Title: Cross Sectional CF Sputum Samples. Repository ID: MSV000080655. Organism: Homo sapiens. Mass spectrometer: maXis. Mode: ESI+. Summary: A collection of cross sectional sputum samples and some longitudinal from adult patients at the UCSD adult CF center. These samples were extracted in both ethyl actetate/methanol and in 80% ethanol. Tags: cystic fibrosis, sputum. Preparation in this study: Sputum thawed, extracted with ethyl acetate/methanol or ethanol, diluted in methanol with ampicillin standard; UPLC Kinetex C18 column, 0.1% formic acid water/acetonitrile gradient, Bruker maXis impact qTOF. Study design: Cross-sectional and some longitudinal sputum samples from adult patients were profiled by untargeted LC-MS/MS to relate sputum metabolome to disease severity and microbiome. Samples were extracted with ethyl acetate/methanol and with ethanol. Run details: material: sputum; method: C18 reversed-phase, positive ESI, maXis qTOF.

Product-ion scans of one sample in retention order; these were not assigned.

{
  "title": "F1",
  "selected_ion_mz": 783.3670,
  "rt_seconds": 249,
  "moz": [159.097, 183.149, 185.160, 187.105, 201.120, 211.145, 216.108, 229.116, 237.134, 283.164, 369.136, 415.233, 416.237, 421.168, 466.191, 467.198, 525.290, 579.274],
  "intensity": [0.18, 0.46, 0.17, 0.20, 0.18, 0.21, 0.21, 0.21, 0.17, 0.17, 0.50, 1.00, 0.42, 0.17, 0.67, 0.19, 0.19, 0.25]
}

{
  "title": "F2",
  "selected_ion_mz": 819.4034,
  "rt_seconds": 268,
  "moz": [110.071, 127.088, 129.105, 185.091, 187.138, 213.088, 228.136, 231.100, 233.114, 240.159, 249.154, 265.126, 343.200, 413.192, 429.246, 444.209, 553.285, 819.399],
  "intensity": [0.22, 0.16, 0.27, 0.15, 0.15, 0.20, 0.16, 0.16, 0.16, 0.15, 0.18, 0.18, 0.16, 0.18, 0.17, 0.16, 0.20, 1.00]
}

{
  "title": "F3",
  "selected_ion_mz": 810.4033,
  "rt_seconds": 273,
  "moz": [118.085, 186.128, 215.101, 229.158, 233.113, 245.076, 263.142, 430.135, 466.202, 495.243, 496.247, 526.289, 600.318, 649.338, 674.737, 675.326, 677.637, 730.088],
  "intensity": [0.19, 0.14, 0.28, 0.22, 1.00, 0.23, 0.22, 0.16, 0.16, 0.26, 0.18, 0.15, 0.15, 0.15, 0.15, 0.15, 0.16, 0.16]
}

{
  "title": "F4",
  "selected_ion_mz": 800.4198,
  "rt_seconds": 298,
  "moz": [84.045, 86.100, 89.005, 187.100, 195.035, 204.077, 217.076, 222.926, 229.155, 230.159, 240.116, 373.149, 394.691, 487.225, 530.246, 534.268, 696.808, 723.492],
  "intensity": [0.14, 0.15, 0.11, 0.11, 0.14, 0.11, 0.14, 0.12, 1.00, 0.19, 0.11, 0.18, 0.11, 0.11, 0.12, 0.11, 0.12, 0.11]
}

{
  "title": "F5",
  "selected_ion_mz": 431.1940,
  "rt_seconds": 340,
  "moz": [94.073, 105.070, 133.064, 136.956, 164.934, 183.114, 203.113, 215.116, 238.852, 251.185, 261.105, 281.920, 314.972, 323.153, 323.822, 370.069, 429.324, 431.193],
  "intensity": [0.11, 0.07, 0.07, 0.09, 0.08, 0.08, 0.11, 0.11, 0.08, 0.11, 0.07, 0.09, 0.09, 0.09, 0.07, 0.07, 0.09, 1.00]
}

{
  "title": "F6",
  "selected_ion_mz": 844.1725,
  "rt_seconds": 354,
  "moz": [104.054, 136.078, 159.077, 203.059, 213.957, 215.141, 217.144, 237.147, 257.128, 292.135, 334.101, 361.348, 362.104, 441.277, 537.757, 608.666, 612.345, 802.091],
  "intensity": [0.11, 0.15, 0.13, 0.16, 0.13, 1.00, 0.12, 0.16, 0.26, 0.14, 0.11, 0.12, 0.18, 0.13, 0.16, 0.12, 0.13, 0.13]
}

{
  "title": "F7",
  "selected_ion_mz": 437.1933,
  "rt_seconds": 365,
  "moz": [110.069, 124.930, 130.935, 172.039, 181.035, 184.075, 190.052, 201.067, 243.907, 286.071, 295.125, 302.942, 303.118, 318.020, 337.097, 340.082, 375.265, 437.192],
  "intensity": [0.06, 0.06, 0.06, 0.11, 0.09, 0.07, 0.12, 0.08, 0.06, 0.06, 0.06, 0.05, 0.23, 0.05, 0.05, 0.07, 0.05, 1.00]
}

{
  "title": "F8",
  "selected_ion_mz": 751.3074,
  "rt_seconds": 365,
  "moz": [74.883, 86.094, 157.132, 185.085, 307.293, 337.107, 358.441, 359.197, 361.278, 437.194, 438.196, 439.199, 473.848, 619.063, 662.381, 684.397, 686.979, 704.797],
  "intensity": [0.13, 0.16, 0.11, 0.10, 0.14, 0.36, 0.11, 0.10, 0.11, 1.00, 0.50, 0.10, 0.13, 0.11, 0.13, 0.13, 0.10, 0.13]
}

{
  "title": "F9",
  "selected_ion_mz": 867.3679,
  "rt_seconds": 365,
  "moz": [120.083, 171.113, 184.073, 195.080, 203.045, 225.116, 297.147, 312.989, 315.127, 437.197, 452.941, 453.164, 454.169, 455.164, 456.153, 568.285, 605.554, 671.751],
  "intensity": [0.12, 0.12, 0.14, 0.13, 0.12, 0.11, 0.11, 0.13, 0.13, 0.14, 0.13, 1.00, 0.35, 0.47, 0.13, 0.13, 0.13, 0.12]
}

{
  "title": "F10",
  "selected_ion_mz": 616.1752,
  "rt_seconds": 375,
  "moz": [119.083, 123.044, 139.056, 251.104, 273.190, 284.124, 344.117, 345.116, 358.331, 378.723, 435.184, 469.078, 557.170, 558.170, 559.166, 605.873, 614.176, 616.172],
  "intensity": [0.08, 0.07, 0.09, 0.07, 0.08, 0.07, 0.07, 0.07, 0.08, 0.08, 0.07, 0.07, 0.26, 0.26, 0.08, 0.10, 0.22, 1.00]
}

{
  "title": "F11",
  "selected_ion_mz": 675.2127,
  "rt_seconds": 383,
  "moz": [110.074, 114.093, 254.159, 258.813, 292.046, 418.901, 498.106, 522.134, 557.160, 614.174, 615.182, 616.175, 616.366, 617.178, 634.204, 635.174, 638.167, 656.175],
  "intensity": [0.08, 0.08, 0.08, 0.08, 0.07, 0.08, 0.11, 0.08, 0.09, 0.16, 0.09, 1.00, 0.08, 0.54, 0.11, 0.08, 0.08, 0.10]
}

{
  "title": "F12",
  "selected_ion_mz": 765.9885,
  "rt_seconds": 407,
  "moz": [101.074, 104.107, 167.029, 171.118, 184.074, 394.036, 440.701, 459.246, 460.242, 484.181, 496.337, 508.829, 518.321, 519.326, 520.334, 521.335, 563.235, 762.743],
  "intensity": [0.04, 0.15, 0.04, 0.05, 0.07, 0.04, 0.04, 0.13, 0.05, 0.04, 0.04, 0.04, 1.00, 0.34, 0.08, 0.05, 0.04, 0.04]
}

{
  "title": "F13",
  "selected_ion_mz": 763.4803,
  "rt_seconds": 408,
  "moz": [104.106, 162.964, 184.072, 216.138, 324.251, 340.284, 340.886, 432.163, 459.248, 518.321, 519.323, 541.349, 544.330, 577.531, 617.089, 619.548, 760.589, 760.664],
  "intensity": [0.17, 0.09, 0.14, 0.11, 0.11, 0.09, 0.09, 0.09, 0.34, 1.00, 0.16, 0.09, 0.09, 0.09, 0.10, 0.11, 0.10, 0.09]
}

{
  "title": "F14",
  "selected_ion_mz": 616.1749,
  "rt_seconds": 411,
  "moz": [105.109, 107.083, 109.025, 138.056, 139.057, 167.978, 185.080, 341.297, 391.235, 415.191, 459.244, 475.211, 497.104, 498.155, 507.400, 557.166, 558.157, 616.177],
  "intensity": [0.11, 0.10, 0.12, 0.12, 0.12, 0.14, 0.11, 0.11, 0.13, 0.14, 0.17, 0.16, 0.11, 0.15, 0.11, 0.26, 0.14, 1.00]
}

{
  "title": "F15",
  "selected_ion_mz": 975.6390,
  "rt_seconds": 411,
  "moz": [84.081, 269.122, 271.187, 377.162, 413.734, 427.407, 478.330, 478.511, 496.338, 496.452, 497.338, 518.323, 519.317, 520.323, 522.357, 544.336, 582.224, 835.681],
  "intensity": [0.08, 0.07, 0.08, 0.06, 0.07, 0.08, 0.09, 0.08, 1.00, 0.08, 0.35, 0.22, 0.09, 0.09, 0.08, 0.17, 0.06, 0.06]
}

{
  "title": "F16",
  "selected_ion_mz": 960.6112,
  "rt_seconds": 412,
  "moz": [101.072, 120.079, 155.013, 184.068, 308.298, 339.291, 340.292, 419.257, 420.251, 462.296, 463.292, 480.308, 481.312, 502.286, 503.297, 518.329, 522.357, 524.269],
  "intensity": [0.05, 0.05, 0.07, 0.06, 0.07, 0.18, 0.12, 0.06, 0.06, 0.19, 0.08, 1.00, 0.30, 0.15, 0.05, 0.07, 0.11, 0.30]
}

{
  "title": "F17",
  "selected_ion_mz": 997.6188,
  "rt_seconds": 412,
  "moz": [104.106, 184.074, 188.151, 419.149, 459.252, 462.279, 482.273, 496.340, 502.291, 518.320, 519.325, 520.330, 522.252, 522.354, 524.268, 569.333, 732.287, 980.086],
  "intensity": [0.20, 0.25, 0.08, 0.09, 0.10, 0.08, 0.08, 0.09, 0.10, 1.00, 0.25, 0.08, 0.08, 0.29, 0.20, 0.13, 0.09, 0.08]
}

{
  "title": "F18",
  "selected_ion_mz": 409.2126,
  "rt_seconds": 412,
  "moz": [92.061, 120.042, 131.013, 132.043, 134.056, 144.043, 146.023, 170.023, 171.034, 184.073, 188.036, 189.038, 206.044, 207.045, 238.121, 318.134, 335.138, 348.206],
  "intensity": [0.10, 0.11, 0.10, 0.10, 0.10, 0.19, 0.16, 0.13, 0.11, 0.10, 0.19, 0.34, 1.00, 0.21, 0.11, 0.14, 0.23, 0.10]
}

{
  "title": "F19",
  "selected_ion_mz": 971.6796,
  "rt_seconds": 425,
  "moz": [104.106, 176.073, 265.204, 334.664, 476.791, 504.351, 506.321, 506.360, 508.280, 508.376, 509.385, 510.361, 511.420, 530.365, 599.238, 660.837, 720.170, 923.415],
  "intensity": [0.13, 0.09, 0.09, 0.10, 0.10, 0.09, 0.09, 0.14, 0.38, 1.00, 0.24, 0.26, 0.10, 0.11, 0.10, 0.09, 0.09, 0.09]
}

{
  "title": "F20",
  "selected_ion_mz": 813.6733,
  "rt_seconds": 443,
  "moz": [80.085, 102.943, 120.968, 125.001, 147.014, 164.929, 184.074, 184.110, 207.998, 209.003, 265.261, 337.273, 417.048, 419.837, 526.289, 606.544, 629.555, 653.412],
  "intensity": [0.13, 0.11, 0.12, 0.10, 0.11, 0.10, 1.00, 0.10, 0.25, 0.09, 0.10, 0.11, 0.10, 0.13, 0.20, 0.10, 0.24, 0.09]
}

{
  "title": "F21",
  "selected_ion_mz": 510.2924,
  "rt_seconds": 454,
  "moz": [124.938, 138.056, 167.980, 176.063, 182.978, 185.992, 186.096, 196.964, 227.002, 242.280, 367.317, 376.965, 449.237, 450.246, 452.966, 469.311, 508.336, 510.289],
  "intensity": [0.15, 0.16, 0.45, 0.12, 0.13, 0.11, 0.13, 0.15, 0.12, 0.11, 0.13, 0.11, 1.00, 0.15, 0.12, 0.13, 0.14, 0.47]
}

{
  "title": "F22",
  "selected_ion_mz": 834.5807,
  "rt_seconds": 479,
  "moz": [85.107, 184.074, 207.997, 219.211, 232.077, 265.252, 316.198, 334.940, 476.322, 638.458, 653.548, 704.059, 717.643, 758.369, 773.525, 777.590, 816.609, 834.577],
  "intensity": [0.13, 1.00, 0.13, 0.13, 0.12, 0.12, 0.12, 0.15, 0.12, 0.19, 0.14, 0.12, 0.12, 0.15, 0.12, 0.20, 0.13, 0.27]
}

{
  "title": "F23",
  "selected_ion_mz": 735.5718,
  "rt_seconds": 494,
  "moz": [95.090, 108.089, 125.001, 134.999, 176.064, 184.073, 185.078, 224.241, 287.111, 337.273, 337.328, 357.997, 387.873, 393.299, 429.980, 430.870, 556.228, 685.480],
  "intensity": [0.08, 0.07, 0.07, 0.13, 0.06, 1.00, 0.14, 0.08, 0.07, 0.08, 0.07, 0.09, 0.07, 0.08, 0.07, 0.06, 0.07, 0.09]
}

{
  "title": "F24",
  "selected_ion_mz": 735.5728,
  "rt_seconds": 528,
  "moz": [95.092, 97.103, 135.005, 151.067, 165.008, 166.069, 172.006, 184.072, 185.078, 185.119, 186.128, 284.865, 338.018, 361.278, 549.484, 551.367, 558.452, 595.540],
  "intensity": [0.06, 0.07, 0.06, 0.07, 0.06, 0.05, 0.07, 1.00, 0.10, 0.06, 0.05, 0.06, 0.06, 0.05, 0.08, 0.05, 0.07, 0.05]
}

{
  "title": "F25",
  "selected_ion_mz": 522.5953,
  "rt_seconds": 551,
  "moz": [184.074, 184.885, 185.080, 197.987, 203.045, 207.076, 212.048, 252.877, 270.320, 271.315, 321.241, 344.773, 350.382, 420.135, 453.288, 466.546, 505.378, 522.595],
  "intensity": [0.10, 0.12, 0.10, 0.12, 0.09, 0.16, 0.12, 0.14, 0.14, 0.10, 0.09, 0.11, 0.10, 0.09, 0.11, 0.12, 0.11, 1.00]
}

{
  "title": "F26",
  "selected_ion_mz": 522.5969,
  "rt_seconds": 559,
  "moz": [135.005, 147.120, 149.135, 166.062, 166.095, 175.096, 184.896, 185.072, 220.951, 223.259, 253.905, 272.902, 351.367, 355.279, 377.274, 381.324, 520.575, 522.595],
  "intensity": [0.20, 0.08, 0.08, 0.08, 0.09, 0.09, 0.11, 0.10, 0.09, 0.10, 0.08, 0.10, 0.09, 0.11, 0.09, 0.09, 0.17, 1.00]
}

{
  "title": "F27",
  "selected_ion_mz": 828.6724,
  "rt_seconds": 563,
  "moz": [86.099, 120.972, 146.979, 183.863, 184.073, 184.110, 185.076, 186.082, 243.235, 329.033, 343.007, 415.261, 567.192, 603.519, 769.591, 785.542, 826.587, 826.663],
  "intensity": [0.10, 0.09, 0.08, 0.11, 1.00, 0.11, 0.14, 0.09, 0.09, 0.08, 0.09, 0.09, 0.09, 0.09, 0.14, 0.09, 0.08, 0.16]
}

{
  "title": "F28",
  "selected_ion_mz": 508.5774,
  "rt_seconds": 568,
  "moz": [147.016, 176.065, 182.896, 184.891, 184.980, 233.023, 244.840, 263.171, 265.910, 267.159, 268.314, 315.092, 343.136, 354.376, 437.323, 492.539, 504.931, 508.578],
  "intensity": [0.10, 0.09, 0.08, 0.09, 0.13, 0.08, 0.12, 0.09, 0.08, 0.08, 0.09, 0.10, 0.08, 0.08, 0.11, 0.08, 0.08, 1.00]
}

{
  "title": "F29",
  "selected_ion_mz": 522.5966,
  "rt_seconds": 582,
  "moz": [95.088, 115.087, 125.088, 133.087, 153.006, 153.057, 166.169, 221.135, 226.949, 239.978, 311.292, 337.105, 419.822, 427.900, 445.681, 520.469, 520.587, 522.598],
  "intensity": [0.13, 0.09, 0.11, 0.11, 0.08, 0.10, 0.10, 0.09, 0.08, 0.09, 0.08, 0.08, 0.09, 0.08, 0.09, 0.11, 0.18, 1.00]
}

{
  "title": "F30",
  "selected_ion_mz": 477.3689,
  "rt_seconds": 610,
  "moz": [88.083, 89.060, 102.090, 120.007, 153.057, 179.972, 184.887, 206.896, 207.099, 228.226, 242.287, 243.287, 256.268, 256.309, 298.319, 344.094, 376.098, 420.311],
  "intensity": [0.49, 0.49, 0.36, 0.41, 0.47, 0.35, 0.60, 0.38, 0.49, 0.38, 0.41, 0.41, 1.00, 0.35, 0.35, 0.38, 0.37, 0.43]
}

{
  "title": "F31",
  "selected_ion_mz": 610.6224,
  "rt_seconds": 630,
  "moz": [123.013, 127.086, 162.049, 216.919, 231.139, 260.838, 282.279, 283.283, 299.303, 310.307, 310.350, 327.337, 357.136, 379.207, 384.186, 419.223, 437.207, 565.552],
  "intensity": [0.20, 0.17, 0.20, 0.21, 0.21, 0.19, 0.22, 0.18, 0.41, 0.38, 0.26, 1.00, 0.18, 0.18, 0.17, 0.17, 0.20, 0.28]
}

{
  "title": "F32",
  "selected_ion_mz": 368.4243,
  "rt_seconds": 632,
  "moz": [124.076, 136.052, 137.095, 144.143, 155.105, 163.057, 176.065, 185.884, 204.915, 205.055, 214.169, 257.267, 281.123, 289.219, 325.325, 327.200, 350.368, 368.421],
  "intensity": [0.17, 0.14, 0.13, 0.12, 0.12, 0.10, 0.17, 0.10, 0.13, 0.13, 0.13, 0.10, 0.10, 0.10, 0.14, 0.11, 0.10, 1.00]
}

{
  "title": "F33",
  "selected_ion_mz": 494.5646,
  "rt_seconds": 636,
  "moz": [98.106, 135.001, 175.034, 184.890, 187.086, 197.036, 206.907, 216.920, 237.036, 242.283, 258.065, 270.319, 282.304, 337.104, 349.167, 363.168, 375.026, 494.561],
  "intensity": [0.09, 0.10, 0.09, 0.26, 0.11, 0.10, 0.08, 0.11, 0.11, 0.09, 0.09, 0.15, 0.10, 0.09, 0.16, 0.09, 0.09, 1.00]
}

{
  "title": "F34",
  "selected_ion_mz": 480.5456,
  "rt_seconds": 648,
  "moz": [102.092, 134.018, 144.134, 175.030, 177.114, 190.013, 204.990, 214.216, 215.078, 216.924, 228.240, 242.844, 256.264, 282.148, 312.040, 312.325, 323.092, 480.547],
  "intensity": [0.13, 0.14, 0.14, 0.13, 0.15, 0.14, 0.15, 0.15, 0.17, 0.13, 0.16, 0.15, 0.24, 0.15, 0.14, 0.14, 0.17, 1.00]
}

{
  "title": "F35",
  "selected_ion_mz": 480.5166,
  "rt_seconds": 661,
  "moz": [85.101, 120.005, 138.128, 158.968, 162.057, 176.064, 184.887, 190.016, 204.052, 217.083, 250.049, 256.263, 257.271, 272.150, 299.840, 311.005, 465.692, 480.515],
  "intensity": [0.12, 0.12, 0.14, 0.16, 0.13, 0.18, 0.14, 0.13, 0.16, 0.14, 0.13, 0.16, 0.16, 0.13, 0.14, 0.13, 0.14, 1.00]
}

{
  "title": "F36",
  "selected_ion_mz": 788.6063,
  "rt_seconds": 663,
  "moz": [117.100, 146.976, 164.016, 167.795, 184.073, 185.077, 208.899, 216.921, 226.950, 266.205, 276.870, 340.127, 341.110, 354.931, 398.742, 478.829, 603.533, 765.051],
  "intensity": [0.13, 0.14, 0.13, 0.13, 1.00, 0.20, 0.12, 0.11, 0.13, 0.13, 0.11, 0.12, 0.17, 0.14, 0.13, 0.16, 0.12, 0.12]
}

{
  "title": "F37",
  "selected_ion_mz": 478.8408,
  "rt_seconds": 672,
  "moz": [87.978, 90.991, 95.086, 135.002, 158.964, 161.013, 184.894, 186.117, 197.081, 216.923, 217.056, 218.086, 228.223, 235.085, 256.263, 264.143, 441.189, 476.494],
  "intensity": [0.66, 0.67, 0.62, 0.85, 0.71, 0.60, 0.66, 0.84, 0.77, 0.64, 1.00, 0.65, 0.70, 0.78, 0.92, 0.62, 0.71, 0.64]
}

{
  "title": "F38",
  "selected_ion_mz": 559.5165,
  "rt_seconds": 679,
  "moz": [90.981, 96.919, 107.969, 176.066, 181.938, 190.027, 200.957, 214.982, 216.923, 230.990, 233.031, 267.192, 298.355, 341.176, 343.980, 410.244, 453.272, 559.522],
  "intensity": [0.14, 0.15, 0.11, 0.15, 0.12, 0.11, 0.13, 0.12, 0.24, 0.12, 0.11, 0.14, 0.14, 0.11, 0.11, 0.16, 0.12, 1.00]
}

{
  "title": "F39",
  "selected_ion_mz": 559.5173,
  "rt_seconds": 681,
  "moz": [63.962, 90.981, 107.046, 109.102, 158.964, 162.055, 168.040, 199.228, 206.891, 208.897, 226.952, 227.113, 252.871, 255.060, 278.241, 298.304, 518.553, 559.514],
  "intensity": [0.11, 0.12, 0.11, 0.11, 0.20, 0.10, 0.10, 0.12, 0.13, 0.10, 0.19, 0.11, 0.10, 0.11, 0.11, 0.10, 0.11, 1.00]
}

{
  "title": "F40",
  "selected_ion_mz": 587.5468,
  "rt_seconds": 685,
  "moz": [95.014, 131.072, 134.017, 135.004, 142.060, 158.962, 162.997, 163.048, 190.049, 196.872, 263.968, 273.132, 313.031, 391.247, 470.893, 519.254, 547.003, 587.551],
  "intensity": [0.16, 0.12, 0.12, 0.12, 0.11, 0.12, 0.11, 0.13, 0.14, 0.13, 0.14, 0.11, 0.12, 0.11, 0.13, 0.14, 0.11, 1.00]
}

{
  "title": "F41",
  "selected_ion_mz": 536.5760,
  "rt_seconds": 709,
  "moz": [98.985, 184.888, 225.961, 254.295, 256.264, 257.267, 259.094, 282.279, 284.298, 299.310, 310.297, 316.148, 326.348, 352.791, 433.353, 463.254, 492.708, 536.571],
  "intensity": [0.07, 0.07, 0.08, 0.06, 0.08, 0.05, 0.05, 0.16, 0.19, 0.06, 0.06, 0.06, 0.07, 0.07, 0.08, 0.06, 0.06, 1.00]
}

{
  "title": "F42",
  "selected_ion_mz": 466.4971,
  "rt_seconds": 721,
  "moz": [133.079, 135.005, 147.014, 160.914, 161.015, 162.994, 176.063, 176.115, 184.890, 188.034, 215.252, 233.026, 242.244, 270.313, 296.896, 432.413, 464.190, 466.497],
  "intensity": [0.13, 0.26, 0.12, 0.13, 0.13, 0.26, 0.24, 0.13, 0.13, 0.14, 0.13, 0.13, 0.23, 0.12, 0.14, 0.16, 0.13, 1.00]
}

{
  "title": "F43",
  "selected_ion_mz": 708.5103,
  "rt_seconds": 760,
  "moz": [216.924, 226.953, 439.201, 455.865, 495.266, 496.266, 551.328, 552.331, 553.323, 554.333, 607.391, 608.394, 609.399, 610.397, 663.454, 664.454, 664.534, 665.466],
  "intensity": [0.06, 0.05, 0.10, 0.07, 0.39, 0.14, 0.62, 0.24, 0.06, 0.05, 1.00, 0.37, 0.07, 0.05, 0.75, 0.19, 0.06, 0.10]
}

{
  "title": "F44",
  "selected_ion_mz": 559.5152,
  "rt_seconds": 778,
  "moz": [52.026, 90.978, 138.903, 148.004, 158.965, 162.995, 192.148, 226.953, 233.029, 255.931, 275.011, 295.889, 315.071, 317.876, 324.774, 352.075, 356.063, 559.518],
  "intensity": [0.14, 0.23, 0.13, 0.10, 0.32, 0.12, 0.11, 0.15, 0.10, 0.10, 0.12, 0.14, 0.13, 0.10, 0.12, 0.10, 0.13, 1.00]
}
